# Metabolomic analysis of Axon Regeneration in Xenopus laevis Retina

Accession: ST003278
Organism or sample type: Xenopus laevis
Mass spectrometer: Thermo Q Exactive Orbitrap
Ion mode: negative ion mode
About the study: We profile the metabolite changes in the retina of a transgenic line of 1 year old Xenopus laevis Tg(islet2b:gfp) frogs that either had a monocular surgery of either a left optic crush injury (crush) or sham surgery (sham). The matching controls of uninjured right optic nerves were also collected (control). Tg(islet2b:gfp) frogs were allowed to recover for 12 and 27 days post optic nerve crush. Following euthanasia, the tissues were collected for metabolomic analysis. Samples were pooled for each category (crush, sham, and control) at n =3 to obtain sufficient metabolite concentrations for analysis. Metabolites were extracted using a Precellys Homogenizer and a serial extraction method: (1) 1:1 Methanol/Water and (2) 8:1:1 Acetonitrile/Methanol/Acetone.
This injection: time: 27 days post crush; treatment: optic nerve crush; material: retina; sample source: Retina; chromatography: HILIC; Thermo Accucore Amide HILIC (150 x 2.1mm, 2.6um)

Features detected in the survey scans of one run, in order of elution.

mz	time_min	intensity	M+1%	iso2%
255.822	0.52	5.8e3	-	-
125.899	0.52	5.8e3	-	-
256.049	0.52	5.6e3	-	-
325.184	0.52	5.2e3	-	-
232.109	0.52	4.6e3	-	-
178.904	0.52	4.6e3	-	-
238.858	0.52	4.4e3	-	-
181.860	0.52	4.4e3	-	-
311.169	0.52	4.0e3	-	-
452.923	0.52	3.9e3	-	-
206.012	0.52	3.8e3	-	-
222.080	0.52	3.6e3	-	-
336.078	0.52	3.5e3	-	-
118.004	0.52	3.4e3	-	-
159.844	0.52	3.3e3	-	-
183.848	0.52	3.1e3	-	-
156.996	0.52	3.1e3	-	-
305.963	0.54	3.7e4	11	85
172.867	0.54	3.6e4	-	-
142.896	0.54	2.8e4	-	-
107.993	0.54	2.3e4	-	-
91.004	0.54	2.1e4	-	-
148.006	0.54	1.9e4	-	-
336.859	0.54	1.8e4	-	-
135.970	0.54	1.7e4	-	-
123.901	0.54	1.5e4	-	-
144.991	0.54	1.5e4	-	-
309.958	0.54	1.5e4	-	-
177.865	0.54	1.4e4	-	-
235.926	0.54	1.3e4	-	-
326.830	0.54	1.2e4	-	-
227.794	0.54	1.2e4	-	-
381.160	0.54	1.1e4	-	-
232.764	0.54	1.1e4	-	-
144.894	0.54	1.1e4	-	-
186.001	0.54	1.0e4	-	-
188.932	0.54	1.0e4	-	-
197.889	0.54	8.7e3	-	-
144.893	0.54	8.7e3	-	-
316.801	0.54	8.5e3	-	-
118.013	0.54	8.3e3	-	-
248.887	0.54	7.6e3	-	-
98.906	0.54	7.3e3	-	-
152.924	0.54	7.2e3	-	-
108.934	0.54	6.4e3	-	-
171.870	0.54	6.1e3	-	-
306.772	0.54	5.9e3	-	-
308.769	0.54	5.9e3	-	-
104.953	0.54	5.7e3	-	-
391.189	0.54	5.6e3	-	-
318.798	0.54	5.5e3	-	-
174.864	0.54	5.4e3	-	-
100.904	0.54	4.7e3	-	-
125.898	0.54	4.4e3	-	-
250.112	0.54	4.1e3	-	-
216.877	0.54	3.7e3	-	-
277.131	0.54	3.3e3	-	-
117.018	0.54	3.1e3	-	-
328.128	0.54	2.8e3	-	-
166.004	0.54	2.8e3	-	-
118.930	0.54	2.8e3	-	-
345.183	0.54	2.7e3	-	-
138.859	0.59	2.9e4	-	-
158.870	0.59	4.0e3	-	-
171.831	0.61	5.2e3	-	-
105.959	0.62	2.8e4	-	-
298.943	0.64	1.5e4	-	-
194.988	0.64	9.5e3	-	-
148.952	0.64	6.2e3	-	-
107.955	0.64	3.4e3	-	-
279.056	0.64	3.0e3	-	-
189.857	0.67	3.1e4	-	-
312.731	0.67	5.0e3	-	-
310.733	0.67	3.1e3	-	-
180.972	0.69	3.0e4	-	-
189.931	0.69	2.1e4	-	-
305.963	0.69	1.5e4	-	-
159.868	0.69	1.5e4	-	-
307.961	0.69	1.5e4	-	-
182.896	0.69	1.3e4	-	-
68.994	0.69	1.0e4	-	-
135.970	0.69	8.5e3	-	-
176.817	0.69	7.8e3	-	-
232.764	0.69	7.3e3	-	-
309.958	0.69	6.1e3	-	-
192.928	0.69	4.9e3	-	-
318.798	0.69	4.0e3	-	-
170.943	0.69	3.5e3	-	-
107.993	0.71	1.5e4	-	-
102.956	0.71	9.1e3	-	-
264.935	0.71	5.7e3	-	-
118.013	0.71	4.3e3	-	-
255.822	0.71	3.9e3	-	-
314.729	0.71	3.4e3	-	-
181.860	0.71	3.4e3	-	-
178.880	0.73	5.4e4	-	-
339.200	0.73	2.7e3	-	-
180.899	0.74	5.2e4	-	-
159.869	0.74	2.9e4	-	-
172.867	0.74	2.8e4	-	-
